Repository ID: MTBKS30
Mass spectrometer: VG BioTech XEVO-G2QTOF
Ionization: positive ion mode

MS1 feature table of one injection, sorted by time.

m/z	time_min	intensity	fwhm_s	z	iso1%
429.156	11.48	1.2e2	9	-	-
379.150	11.49	1.9e2	4	-	-
279.159	11.51	4.0e2	5	-	-
365.166	11.51	3.6e2	13	-	-
422.304	11.51	1.9e2	5	-	-
167.033	11.52	4.0e2	6	-	-
501.838	11.52	3.3e2	8	-	-
233.072	11.52	2.3e2	9	-	-
469.272	11.52	1.8e2	15	-	-
129.064	11.52	1.8e2	3	-	-
480.328	11.53	3.2e2	4	-	-
534.817	11.53	2.5e2	7	-	-
767.500	11.53	2.5e2	8	-	-
353.212	11.53	2.3e2	5	-	-
369.207	11.53	2.0e2	8	-	-
191.962	11.53	1.9e2	9	-	-
565.140	11.55	2.8e2	9	-	-
876.662	11.55	2.2e2	8	-	-
556.330	11.55	2.0e2	8	-	-
468.273	11.57	4.3e2	9	2	68
635.441	11.57	3.1e2	6	-	-
534.327	11.57	2.6e2	8	1	39
899.614	11.57	2.6e2	7	-	-
679.447	11.57	2.2e2	10	-	-
534.309	11.57	1.9e2	6	-	-
284.333	11.57	1.8e2	7	-	-
375.220	11.57	1.4e2	11	-	-
383.193	11.57	1.2e2	9	-	-
700.559	11.60	4.0e2	7	1	51
788.605	11.60	3.1e2	5	-	-
347.185	11.60	2.7e2	11	-	-
182.188	11.60	2.4e2	11	-	-
656.521	11.62	3.8e2	3	-	-
490.794	11.62	3.4e2	9	-	-
787.477	11.62	3.0e2	7	-	-
612.483	11.62	1.9e2	7	-	-
590.405	11.63	3.3e2	10	-	-
568.485	11.63	2.2e2	10	-	-
985.622	11.63	1.6e2	14	-	-
129.067	11.63	1.3e2	12	-	-
744.575	11.65	2.8e2	4	-	-
723.475	11.65	2.7e2	5	-	-
502.337	11.65	2.5e2	7	-	-
142.100	11.65	2.1e2	2	-	-
744.606	11.65	1.7e2	9	-	-
114.090	11.65	1.6e2	11	-	-
224.170	11.65	1.5e2	7	-	-
459.323	11.65	1.3e2	10	-	-
143.125	11.65	1.3e2	5	-	-
812.519	11.65	1.2e2	6	-	-
610.179	11.66	1.3e2	7	-	-
612.514	11.67	2.6e2	6	-	-
338.339	11.67	2.0e2	4	-	-
459.331	11.67	1.4e2	8	-	-
985.665	11.67	1.3e2	7	-	-
479.818	11.67	1.3e2	7	-	-
591.400	11.68	2.1e2	3	-	-
375.207	11.68	1.2e2	6	-	-
365.174	11.69	3.2e2	10	-	-
363.153	11.69	2.8e2	12	-	-
136.021	11.69	2.2e2	7	-	-
645.252	11.69	1.7e2	8	-	-
512.796	11.69	1.4e2	6	-	-
431.183	11.69	1.3e2	7	-	-
233.079	11.70	3.0e2	32	-	-
353.210	11.70	2.5e2	4	-	-
854.553	11.70	2.4e2	3	-	-
275.128	11.70	2.3e2	6	-	-
207.159	11.70	2.2e2	8	-	-
284.329	11.70	2.0e2	7	-	-
458.265	11.70	1.7e2	8	-	-
240.160	11.70	1.5e2	27	-	-
399.203	11.70	1.4e2	5	-	-
381.167	11.73	3.3e2	11	-	-
139.912	11.73	2.1e2	4	-	-
170.094	11.73	2.0e2	3	-	-
458.277	11.73	2.0e2	4	-	-
337.212	11.73	1.7e2	5	-	-
236.149	11.73	1.6e2	6	-	-
128.103	11.74	3.3e2	5	-	-
413.172	11.74	2.6e2	6	-	-
898.615	11.74	2.4e2	5	-	-
336.195	11.74	1.8e2	4	-	-
355.407	11.74	1.7e2	6	-	-
351.199	11.75	3.3e2	5	-	-
231.098	11.75	2.7e2	14	-	-
677.453	11.75	2.6e2	3	-	-
853.534	11.75	2.5e2	5	-	-
422.295	11.75	1.8e2	4	-	-
391.288	11.75	1.8e2	7	-	-
701.420	11.75	1.2e2	4	-	-
207.163	11.76	3.6e2	7	-	-
429.249	11.76	2.6e2	8	-	-
853.577	11.76	2.5e2	3	-	-
399.192	11.76	1.9e2	8	-	-
379.157	11.76	1.7e2	4	-	-
565.161	11.76	1.4e2	4	-	-
399.174	11.77	2.1e2	3	-	-
235.185	11.77	1.8e2	5	-	-
337.218	11.77	1.6e2	3	-	-
153.142	11.77	2.6e2	6	-	-
721.503	11.77	2.5e2	4	-	-
365.184	11.77	2.3e2	3	-	-
809.545	11.77	2.2e2	9	-	-
252.214	11.77	1.3e2	4	-	-
182.192	11.78	1.9e2	3	-	-
112.085	11.78	1.8e2	7	-	-
115.088	11.78	1.5e2	6	-	-
367.196	11.79	2.4e2	11	-	-
347.182	11.79	2.2e2	8	-	-
142.096	11.79	1.2e2	9	-	-
351.192	11.80	3.5e2	3	-	-
122.924	11.80	3.4e2	8	-	-
254.150	11.80	3.1e2	24	-	-
136.020	11.80	1.8e2	7	-	-
139.916	11.80	1.8e2	7	-	-
375.215	11.80	1.3e2	8	-	-
111.088	11.80	1.2e2	4	-	-
224.164	11.81	2.9e2	12	-	-
284.335	11.81	2.1e2	3	-	-
391.281	11.81	1.3e2	3	-	-
363.161	11.82	2.6e2	9	-	-
809.533	11.82	2.4e2	6	-	-
638.402	11.82	2.2e2	4	-	-
251.187	11.82	1.9e2	4	-	-
284.327	11.82	1.8e2	4	-	-
143.126	11.82	1.5e2	6	-	-
246.120	11.83	2.0e2	6	-	-
235.137	11.83	1.8e2	17	-	-
458.283	11.83	1.4e2	2	-	-
383.177	11.83	1.2e2	5	-	-
206.886	11.84	2.3e2	15	-	-
236.147	11.84	2.2e2	6	-	-
100.075	11.84	1.4e2	7	-	-
334.051	11.84	1.3e2	4	-	-
788.473	11.84	1.3e2	5	-	-
336.197	11.84	1.3e2	6	-	-
112.019	11.84	1.2e2	9	-	-
354.413	11.87	3.9e2	16	-	-
233.077	11.87	2.6e2	3	-	-
277.104	11.87	2.5e2	6	-	-
124.090	11.87	2.3e2	4	-	-
350.180	11.87	1.6e2	7	-	-
86.080	11.87	1.5e2	8	-	-
290.847	11.87	1.5e2	7	-	-
112.082	11.87	1.4e2	6	-	-
766.512	11.87	1.2e2	11	-	-
707.384	11.88	2.8e2	5	1	46
231.099	11.89	3.5e2	15	-	-
565.150	11.89	2.2e2	5	-	-
731.139	11.89	1.4e2	3	-	-
613.499	11.89	1.4e2	7	-	-
228.199	11.89	1.3e2	5	-	-
792.564	11.90	3.6e2	3	-	-
747.397	11.90	3.0e2	3	1	32
897.589	11.90	1.7e2	9	-	-
326.375	11.90	1.5e2	12	-	-
501.357	11.90	1.2e2	6	-	-
353.203	11.91	2.4e2	7	-	-
102.091	11.91	2.1e2	12	-	-
189.962	11.91	1.7e2	4	-	-
59.061	11.91	1.2e2	11	-	-
429.238	11.92	3.3e2	5	-	-
170.096	11.92	2.1e2	7	-	-
252.217	11.92	1.9e2	5	-	-
769.378	11.92	1.6e2	4	-	-
419.305	11.92	1.3e2	7	-	-
516.357	11.92	1.3e2	8	-	-
422.302	11.93	1.4e2	8	-	-
321.127	11.93	1.2e2	7	-	-
121.065	11.94	2.8e2	20	-	-
331.152	11.94	1.5e2	7	-	-
526.821	11.95	2.9e2	7	-	-
236.142	11.95	2.1e2	7	-	-
721.481	11.95	1.7e2	5	-	-
103.955	11.95	1.5e2	7	-	-
202.180	11.95	1.2e2	5	-	-
549.339	11.96	1.7e2	7	-	-
290.142	11.96	1.6e2	7	-	-
926.593	11.96	1.4e2	6	-	-
482.804	11.96	1.4e2	6	-	-
112.087	11.97	3.3e2	7	-	-
493.843	11.97	3.3e2	9	-	-
236.966	11.97	2.8e2	15	-	-
882.573	11.97	2.1e2	5	-	-
482.785	11.97	1.8e2	6	-	-
772.615	12.00	2.8e2	5	-	-
838.597	12.00	2.4e2	6	-	-
224.167	12.00	2.2e2	7	-	-
349.172	12.01	3.7e2	8	-	-
482.293	12.01	2.1e2	7	-	-
284.337	12.01	1.3e2	7	-	-
459.314	12.01	1.2e2	5	-	-
707.491	12.02	2.3e2	3	-	-
336.203	12.02	1.9e2	2	-	-
728.601	12.02	1.9e2	8	-	-
816.643	12.02	1.3e2	10	-	-
321.150	12.02	1.2e2	5	-	-
926.626	12.03	3.8e2	12	1	79
662.480	12.03	2.8e2	9	1	42
